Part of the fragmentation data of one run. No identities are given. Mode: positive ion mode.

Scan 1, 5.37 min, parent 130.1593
       mz         I
-------------------
 130.1591       100
  74.0965        28

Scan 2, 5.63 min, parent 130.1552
       mz         I
-------------------
  74.0965       100
  86.0965        12
  88.9817        10

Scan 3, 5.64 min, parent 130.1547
       mz         I
-------------------
  74.0964       100
  88.9817        14

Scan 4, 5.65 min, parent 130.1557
       mz         I
-------------------
 130.1591       100
  74.0965        18
  88.9814         2

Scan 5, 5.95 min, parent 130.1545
       mz         I
-------------------
  74.0963       100
  78.9972        25
  88.9812        23
  86.0965        18

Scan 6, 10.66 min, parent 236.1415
       mz         I
-------------------
 142.1228       100
 136.0523        67
 236.1413        41
 138.0499        13
  96.0212        10
 123.1166         7
 143.1259         5
  85.0646         5

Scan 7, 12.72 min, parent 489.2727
       mz         I
-------------------
 120.0576       100
 122.0549        28
 489.2730        12
 123.1172        11
 121.0608         7
 202.1363         6
  81.0699         4
  84.0814         3

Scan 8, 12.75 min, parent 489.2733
       mz         I
-------------------
 120.0577       100
 122.0543        19
 489.2736        10
 123.1170         7
 146.0726         6
 121.0610         5

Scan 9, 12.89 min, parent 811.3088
       mz         I
-------------------
 425.1363       100
 426.1397        25
 409.1625        12
 427.1385        10
 410.1650         3

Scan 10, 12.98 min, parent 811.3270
       mz         I
-------------------
 425.1366       100
 409.1624        86
 426.1401        25
 410.1658        21
 427.1388         9
 411.1687         4

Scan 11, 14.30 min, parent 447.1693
       mz         I
-------------------
 391.1071       100
 392.1105        20
 447.1694        19
 335.0449        14
  83.0490        12
 259.0141         5

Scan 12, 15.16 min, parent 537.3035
       mz         I
-------------------
 537.3033       100
 119.0493         6
 109.1013         3
  91.0543         2
 142.1591         2

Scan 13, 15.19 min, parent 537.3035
       mz         I
-------------------
 537.3029       100
 119.0492         3
 109.1008         1

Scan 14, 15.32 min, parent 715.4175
       mz         I
-------------------
 382.2113       100
 355.1878        72
 383.2176        48
 302.1492        31
 715.4174        31
 274.1533        21
 356.1921        20
 273.1463        19
 384.2222        11
 192.1132         7
 177.0889         6
 357.1968         6
 303.1529         6

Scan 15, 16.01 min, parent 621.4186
       mz         I
-------------------
 621.4175       100
 227.9268        20
 245.9382        16
 228.9110        15
 225.9305        15
 243.9415        14
 246.9214        13
 267.9416        11
 269.9371        11
 248.9177        10
 212.9164        10
 540.0056         9
 274.9314         9
 229.9232         9
 125.9912         7
 252.9305         7

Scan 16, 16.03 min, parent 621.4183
       mz         I
-------------------
 621.4174       100
 227.9258        33
 228.9106        23
 212.9152        22
 243.9408        21
 245.9368        20
 247.9330        19
 225.9307        19
 229.9220        18
 246.9207        17
 269.9376        16
 267.9412        16
 248.9162        14
 210.9198        12
 186.9632        11

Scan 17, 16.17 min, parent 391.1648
       mz         I
-------------------
 391.1647       100
 335.1021        24
 336.1068         3

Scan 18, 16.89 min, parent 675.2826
       mz         I
-------------------
 675.2828       100
 603.1910         5
 375.2508         4

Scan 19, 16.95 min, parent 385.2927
       mz         I
-------------------
 385.2932       100
 120.0573         3

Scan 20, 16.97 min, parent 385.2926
       mz         I
-------------------
 385.2929       100
 385.2562        18

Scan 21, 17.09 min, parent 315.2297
       mz         I
-------------------
 315.2301       100
 315.1643        26

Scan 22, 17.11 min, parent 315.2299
       mz         I
-------------------
 315.2303       100
 315.1635        36

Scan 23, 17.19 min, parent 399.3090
       mz         I
-------------------
 399.3081       100
 399.2718        16

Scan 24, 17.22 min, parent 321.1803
       mz         I
-------------------
 321.1804       100
 321.2401        63
 321.2773         5

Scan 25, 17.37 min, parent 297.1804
       mz         I
-------------------
 297.1810       100
  74.0964        20

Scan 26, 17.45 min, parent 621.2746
       mz         I
-------------------
 565.2126       100
 567.1896        58
 229.9226        48
 227.9259        46
 225.9303        40
 245.9372        39
 246.9217        36
 621.2737        36
 247.9335        36
 228.9102        34
 212.9158        29
 243.9391        26
 566.2152        24
  91.0534        23
 540.0070        22
 267.9409        22
  83.0491        22

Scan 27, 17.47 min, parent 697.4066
       mz         I
-------------------
 697.4079       100
 543.3078         9
 544.3122         5

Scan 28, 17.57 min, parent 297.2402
       mz         I
-------------------
 297.2404       100

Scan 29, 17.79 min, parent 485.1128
       mz         I
-------------------
 485.1125       100
 347.1954         3

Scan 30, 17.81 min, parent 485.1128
       mz         I
-------------------
 485.1132       100

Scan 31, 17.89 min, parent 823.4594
       mz         I
-------------------
 823.4600       100
 821.4438        12
  91.0542         3

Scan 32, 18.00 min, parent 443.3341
       mz         I
-------------------
 443.3340       100

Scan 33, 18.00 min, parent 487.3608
       mz         I
-------------------
 487.3599       100
 277.1407        87
 278.1456        13
 459.2708        11
 443.2762         6

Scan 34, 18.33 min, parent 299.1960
       mz         I
-------------------
 299.1964       100
 238.2251         5
 272.2952         5
  81.0696         4
 220.2143         4

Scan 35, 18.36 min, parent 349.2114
       mz         I
-------------------
 349.2118       100
 123.0424         5

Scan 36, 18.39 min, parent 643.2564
       mz         I
-------------------
 643.2559       100
 221.1541        13
 641.4211        10
 549.3575         9
 157.1012         6
 203.1437         6
 105.0698         5
 121.1023         5
 145.1009         5

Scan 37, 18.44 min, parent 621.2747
       mz         I
-------------------
 621.2738       100
 619.4388        67
 228.9106        39
 245.9370        29
 246.9210        29
 243.9414        27
 565.2108        27
 229.9222        22
 227.9261        22
 349.2122        21
 212.9156        21
 248.9164        20
 225.9301        16
 269.9371        16
 247.9342        16

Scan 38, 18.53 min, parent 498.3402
       mz         I
-------------------
 498.3396       100
 226.9520        13
 158.9650         7
  90.9772         6

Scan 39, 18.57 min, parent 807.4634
       mz         I
-------------------
 807.4654       100
 805.4489        21
 184.0739         8
 489.2474         4
 505.2405         3
  91.0548         3

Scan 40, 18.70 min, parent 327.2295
       mz         I
-------------------
 327.2293       100
 325.2112        15

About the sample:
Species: Pseudo-nitzschia multistriata
Mass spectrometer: Bruker Daltonics maXis series
Sample: medium: artificial sea water; material: cell pellet endo-metabolites
Study: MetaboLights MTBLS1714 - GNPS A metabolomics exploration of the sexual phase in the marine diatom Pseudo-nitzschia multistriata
